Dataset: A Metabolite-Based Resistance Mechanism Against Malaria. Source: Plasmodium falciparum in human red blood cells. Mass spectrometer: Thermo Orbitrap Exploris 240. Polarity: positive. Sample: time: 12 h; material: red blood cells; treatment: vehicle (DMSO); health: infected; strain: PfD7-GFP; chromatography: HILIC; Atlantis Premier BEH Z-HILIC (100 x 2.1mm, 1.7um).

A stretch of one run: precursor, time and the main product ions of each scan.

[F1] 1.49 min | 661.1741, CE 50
468.104=12.90 | 469.112=22.22
470.118=15.61 | 482.121=20.23
483.126=44.07 | 484.136=31.10
485.141=74.41 | 497.142=49.90
498.151=100.00 | 543.151=20.45
544.155=65.58 | 557.162=82.47
558.167=11.37 | 571.172=11.25
602.164=15.88 | 615.171=23.96
616.176=64.26 | 617.179=30.62

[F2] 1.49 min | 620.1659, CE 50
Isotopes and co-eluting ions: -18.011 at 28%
487.125=11.88 | 499.150=30.97
500.157=50.82 | 501.150=69.57
502.145=100.00 | 559.173=19.88
560.167=19.04 | 561.169=96.24

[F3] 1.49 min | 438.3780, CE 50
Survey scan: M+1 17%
51.056=46.09 | 81.723=44.29
82.354=41.80 | 89.060=100.00
117.810=47.07 | 126.737=43.31
127.801=41.70 | 228.423=56.88

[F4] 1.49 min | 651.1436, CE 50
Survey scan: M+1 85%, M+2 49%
482.117=43.99 | 483.127=59.47
497.142=77.20 | 498.150=72.07
541.137=19.21 | 542.137=35.64
556.153=22.68 | 557.167=83.84
592.135=26.22 | 615.168=100.00
651.149=32.25

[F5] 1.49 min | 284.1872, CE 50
91.755=100.00 | 98.391=95.21
133.541=99.51

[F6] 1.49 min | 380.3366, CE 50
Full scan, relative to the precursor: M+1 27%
65.413=88.67 | 87.600=98.19
122.072=100.00 | 123.545=97.41
149.286=94.48 | 161.803=94.14

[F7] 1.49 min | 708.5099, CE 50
247.885=72.12 | 327.081=100.00
495.265=94.58 | 558.165=81.98
589.517=73.83

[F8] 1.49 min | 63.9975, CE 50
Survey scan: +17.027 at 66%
48.061=96.14 | 48.170=100.00

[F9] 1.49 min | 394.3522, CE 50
50.108=82.57 | 50.561=97.52
58.228=90.31 | 77.467=88.18
89.060=97.64 | 98.545=82.45
127.034=100.00 | 161.556=99.76

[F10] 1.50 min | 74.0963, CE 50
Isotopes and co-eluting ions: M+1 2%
46.065=13.46 | 74.096=100.00

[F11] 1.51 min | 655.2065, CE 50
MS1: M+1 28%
128.843=69.58 | 214.013=79.39
294.334=76.51 | 492.487=95.85
493.685=100.00 | 588.008=77.29
614.187=95.61

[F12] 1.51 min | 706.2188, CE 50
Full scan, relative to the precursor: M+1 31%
88.953=22.44 | 498.153=46.39
557.169=54.00 | 616.178=100.00

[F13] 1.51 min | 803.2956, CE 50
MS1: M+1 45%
125.070=6.51 | 193.148=5.46
296.941=6.77 | 471.124=5.91
483.127=9.12 | 497.142=34.06
498.149=48.90 | 557.162=68.41
616.175=100.00

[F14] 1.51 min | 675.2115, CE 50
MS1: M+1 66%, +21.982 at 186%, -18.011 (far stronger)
164.151=44.80 | 498.143=63.04
499.154=83.84 | 558.166=78.52
617.177=100.00

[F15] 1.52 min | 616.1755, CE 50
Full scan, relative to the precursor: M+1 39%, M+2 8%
467.092=1.18 | 468.102=3.90
469.113=0.96 | 470.119=0.87
471.126=1.29 | 481.111=1.48
482.118=4.90 | 483.126=11.69
484.136=1.38 | 496.135=2.10
497.142=35.42 | 498.150=56.35
498.220=1.05 | 543.148=1.00
557.163=73.44 | 616.176=100.00

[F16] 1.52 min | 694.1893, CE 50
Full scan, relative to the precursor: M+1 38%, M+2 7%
468.106=3.99 | 469.105=3.15
470.110=3.74 | 472.124=2.00
482.119=2.85 | 483.125=10.72
484.129=7.86 | 485.133=9.03
497.142=27.12 | 498.149=50.68
499.150=46.14 | 500.155=44.09
557.163=38.28 | 558.166=18.77
559.168=62.16 | 616.177=48.36
617.179=12.50 | 618.181=100.00

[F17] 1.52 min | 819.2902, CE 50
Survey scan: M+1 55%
467.093=1.13 | 468.103=4.26
482.118=4.81 | 483.126=12.79
495.134=1.20 | 496.136=1.57
497.142=37.72 | 497.236=1.69
498.055=2.20 | 498.150=54.59
511.155=1.28 | 543.148=1.41
557.050=2.21 | 557.163=76.12
557.275=2.60 | 615.991=1.53
616.176=100.00 | 657.198=2.27

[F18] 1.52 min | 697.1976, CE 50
384.269=5.01 | 483.121=10.32
484.128=16.24 | 485.133=9.45
497.140=8.42 | 498.147=58.45
499.153=78.37 | 500.147=33.81
501.158=27.10 | 557.164=14.79
558.167=83.94 | 559.170=18.49
560.172=46.26 | 616.183=11.46
617.179=100.00 | 618.181=15.78
619.184=77.39

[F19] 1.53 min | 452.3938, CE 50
89.060=100.00 | 100.407=76.27
101.429=76.51 | 119.319=82.23
134.516=75.34 | 166.175=74.51
371.041=71.48

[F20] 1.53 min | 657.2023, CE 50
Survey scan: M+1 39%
182.787=8.00 | 325.819=8.95
483.125=11.02 | 497.144=34.13
498.149=47.85 | 557.166=49.66
616.174=100.00

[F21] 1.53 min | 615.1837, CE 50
466.103=2.26 | 467.109=4.61
468.114=1.81 | 469.127=1.27
470.131=1.13 | 480.118=2.76
481.127=7.98 | 482.133=11.00
483.134=3.25 | 494.136=1.16
495.145=7.67 | 496.151=42.24
497.156=61.08 | 498.150=11.74
555.167=4.47 | 556.171=59.03
557.163=11.62 | 615.184=100.00

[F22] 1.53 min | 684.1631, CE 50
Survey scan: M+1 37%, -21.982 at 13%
293.215=3.45 | 365.083=3.58
452.376=3.66 | 484.137=6.69
485.142=5.18 | 498.151=18.07
521.140=100.00 | 535.154=4.71
550.182=8.12 | 562.166=7.60
579.146=16.42 | 594.168=60.01
612.179=16.13 | 616.181=4.17
638.162=15.61 | 656.172=20.81

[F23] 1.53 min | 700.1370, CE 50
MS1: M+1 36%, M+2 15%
83.930=31.18 | 137.980=37.48
176.953=37.38 | 242.746=40.99
269.199=32.47 | 274.334=33.89
335.986=38.04 | 420.006=40.55
497.144=52.98 | 498.148=58.98
537.116=74.17 | 557.165=56.88
610.145=100.00

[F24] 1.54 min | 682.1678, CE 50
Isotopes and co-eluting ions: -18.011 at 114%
77.886=85.16 | 283.692=85.50
519.141=100.00 | 592.177=93.02

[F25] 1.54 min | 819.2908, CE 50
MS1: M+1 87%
107.910=18.79 | 114.096=19.37
205.060=21.28 | 235.136=18.82
497.137=21.59 | 498.149=58.40
499.159=39.92 | 500.159=44.31
557.166=32.37 | 558.172=30.35
559.179=43.02 | 616.177=35.69
617.176=34.91 | 618.180=100.00

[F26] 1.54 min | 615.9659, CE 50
467.097=1.82 | 468.102=5.10
469.110=1.56 | 470.116=1.23
471.127=1.66 | 481.112=1.77
482.118=6.92 | 483.126=16.84
484.136=1.84 | 496.132=2.62
497.141=48.52 | 498.150=73.69
542.138=1.40 | 543.144=1.60
557.163=100.00

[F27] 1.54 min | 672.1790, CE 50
128.211=50.24 | 185.283=45.85
326.038=55.32 | 498.148=100.00
617.188=93.85

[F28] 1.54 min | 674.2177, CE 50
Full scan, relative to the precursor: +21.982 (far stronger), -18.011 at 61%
176.064=15.50 | 497.142=35.28
498.151=61.08 | 557.163=74.80
616.177=100.00

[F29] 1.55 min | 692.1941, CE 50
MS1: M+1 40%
84.870=1.23 | 465.095=1.32
466.110=2.85 | 467.118=2.06
469.130=1.26 | 479.116=1.17
480.124=4.41 | 481.131=10.47
494.142=2.08 | 495.055=1.51
495.147=34.55 | 496.061=2.02
496.155=48.46 | 555.168=62.50
555.329=1.32 | 614.077=1.62
614.181=100.00 | 655.211=2.37

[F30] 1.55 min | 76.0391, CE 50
76.039=100.00

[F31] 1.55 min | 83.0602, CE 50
42.034=100.00 | 83.061=3.83

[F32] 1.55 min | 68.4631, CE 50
80.383=71.48 | 83.426=100.00
93.318=89.06 | 203.848=81.45
330.920=84.72 | 403.811=66.65
509.373=87.70

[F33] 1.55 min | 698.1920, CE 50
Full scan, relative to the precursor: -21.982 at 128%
192.072=13.85 | 324.064=16.15
484.131=14.20 | 496.137=18.38
498.144=28.66 | 499.156=61.18
500.155=56.01 | 501.157=23.00
503.133=27.95 | 511.159=17.74
518.155=34.06 | 559.168=88.33
561.180=23.93 | 582.084=29.03
618.181=100.00 | 620.188=49.24
636.089=15.53

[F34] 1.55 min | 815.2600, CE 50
112.856=5.59 | 185.124=5.88
186.972=5.14 | 438.217=5.94
482.118=6.99 | 483.127=14.98
497.139=39.84 | 498.150=69.24
557.163=80.47 | 616.176=100.00

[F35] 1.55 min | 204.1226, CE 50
48.408=72.95 | 52.267=80.71
94.351=100.00 | 103.346=92.19
106.697=76.61 | 142.613=74.41

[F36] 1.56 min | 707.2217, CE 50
132.098=66.60 | 454.524=76.37
498.150=100.00 | 514.546=77.10
557.168=73.00 | 616.173=77.83

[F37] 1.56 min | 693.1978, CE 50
466.103=2.81 | 467.110=2.50
468.115=1.70 | 480.122=2.63
481.123=6.11 | 482.131=10.42
483.131=4.67 | 495.144=7.23
496.150=36.96 | 497.155=51.22
498.150=15.55 | 555.166=10.80
556.170=57.13 | 557.164=15.61
614.177=6.52 | 615.184=100.00
616.176=22.83 | 656.221=2.05

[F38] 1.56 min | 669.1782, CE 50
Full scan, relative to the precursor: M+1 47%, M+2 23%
323.971=8.81 | 448.834=12.96
483.127=11.17 | 497.143=24.21
498.152=40.58 | 557.161=74.22
616.176=100.00

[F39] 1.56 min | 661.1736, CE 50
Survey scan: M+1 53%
468.104=14.90 | 469.113=12.50
470.118=18.57 | 482.119=17.76
483.129=34.35 | 484.135=35.30
485.143=83.15 | 497.139=45.51
498.150=100.00 | 499.152=18.85
543.149=31.57 | 544.153=54.35
557.161=83.69 | 558.163=23.79
602.159=18.25 | 615.173=26.20
616.176=47.05 | 617.179=39.99

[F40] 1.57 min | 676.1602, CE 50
182.120=30.86 | 222.898=31.91
265.278=31.01 | 328.046=36.40
499.125=35.25 | 511.123=33.50
512.128=55.66 | 571.145=72.41
630.157=100.00 | 663.706=31.79

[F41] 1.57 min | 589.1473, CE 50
84.633=100.00 | 101.397=73.39
284.968=84.38 | 460.326=97.41
529.354=95.70

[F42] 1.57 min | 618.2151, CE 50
468.101=1.70 | 469.105=3.66
470.110=6.02 | 471.118=2.35
472.126=2.07 | 482.114=1.92
483.121=6.75 | 484.126=11.76
485.132=14.45 | 486.140=1.63
497.140=8.45 | 498.146=25.48
499.149=64.09 | 500.156=76.07
545.152=1.66 | 557.162=4.78
558.166=12.76 | 559.169=100.00

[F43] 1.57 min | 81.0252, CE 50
42.034=12.22 | 48.991=3.09
61.011=2.77 | 63.006=48.04
64.014=11.11 | 64.986=3.86
65.993=100.00

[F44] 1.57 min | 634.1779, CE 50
339.419=19.21 | 499.152=23.22
516.158=21.23 | 634.177=100.00

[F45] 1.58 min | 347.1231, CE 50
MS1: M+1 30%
176.184=54.39 | 241.098=100.00
277.314=53.17 | 347.127=90.48

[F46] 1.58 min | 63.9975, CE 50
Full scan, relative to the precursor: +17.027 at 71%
46.995=31.84 | 49.206=29.61
63.998=100.00

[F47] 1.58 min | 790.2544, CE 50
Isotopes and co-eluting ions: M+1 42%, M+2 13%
191.146=5.06 | 275.720=5.11
468.098=7.57 | 483.124=17.87
497.145=33.52 | 498.149=60.25
557.164=75.63 | 616.175=100.00
616.301=6.27

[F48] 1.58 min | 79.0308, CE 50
42.034=16.11 | 61.011=53.41
62.018=12.59 | 62.990=5.29
63.998=100.00

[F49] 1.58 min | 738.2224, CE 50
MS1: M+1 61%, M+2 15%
166.991=21.72 | 168.820=21.28
173.863=21.35 | 498.149=59.47
499.159=27.98 | 557.165=25.24
558.164=53.47 | 598.013=22.40
616.173=33.03 | 617.182=100.00

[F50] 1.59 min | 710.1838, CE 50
348.937=30.83 | 451.521=32.81
573.165=32.01 | 632.176=100.00

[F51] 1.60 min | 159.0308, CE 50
103.670=90.04 | 107.437=79.59
110.580=100.00 | 122.449=76.51
127.461=83.89 | 139.990=84.91

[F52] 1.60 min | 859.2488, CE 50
194.788=19.21 | 456.768=15.59
477.373=15.53 | 497.141=29.88
498.149=75.39 | 499.152=29.44
557.164=100.00 | 558.171=37.74
616.177=96.97 | 617.179=40.36
695.906=17.49

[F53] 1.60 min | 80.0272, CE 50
42.034=5.27 | 62.010=4.52
62.014=11.87 | 62.990=0.70
63.018=1.05 | 63.022=2.48
63.998=15.05 | 64.997=8.78
65.001=10.97 | 80.025=100.00

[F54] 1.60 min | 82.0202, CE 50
44.285=9.26 | 44.530=8.64
56.298=8.77 | 57.115=9.04
64.010=16.64 | 67.819=8.86
82.020=100.00

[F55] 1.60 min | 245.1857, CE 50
69.967=88.87 | 72.466=100.00
98.065=90.72 | 115.530=93.26
154.046=86.82

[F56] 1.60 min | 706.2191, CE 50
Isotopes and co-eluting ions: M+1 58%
83.989=50.44 | 498.145=100.00
499.155=79.20 | 506.334=54.10
558.168=59.67 | 617.182=96.97
664.548=49.17

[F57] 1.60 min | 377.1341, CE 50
54.327=82.47 | 71.201=95.85
72.504=88.87 | 162.124=72.80
178.294=74.07 | 193.134=83.59
288.279=100.00

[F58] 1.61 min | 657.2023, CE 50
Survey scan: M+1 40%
107.029=14.90 | 497.143=27.08
498.151=45.95 | 557.163=54.05
616.173=100.00 | 652.454=17.63

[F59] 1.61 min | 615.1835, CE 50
466.101=3.08 | 467.111=5.88
468.112=3.20 | 469.124=2.26
480.121=3.38 | 481.126=9.63
482.134=14.77 | 483.131=3.79
494.135=1.24 | 495.144=9.27
496.150=56.69 | 497.156=76.81
498.150=14.20 | 541.150=1.37
555.166=5.01 | 556.171=77.64
557.162=13.20 | 615.184=100.00

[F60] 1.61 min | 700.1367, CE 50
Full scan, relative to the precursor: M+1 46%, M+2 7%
219.847=55.03 | 251.345=44.12
498.144=77.59 | 610.144=100.00
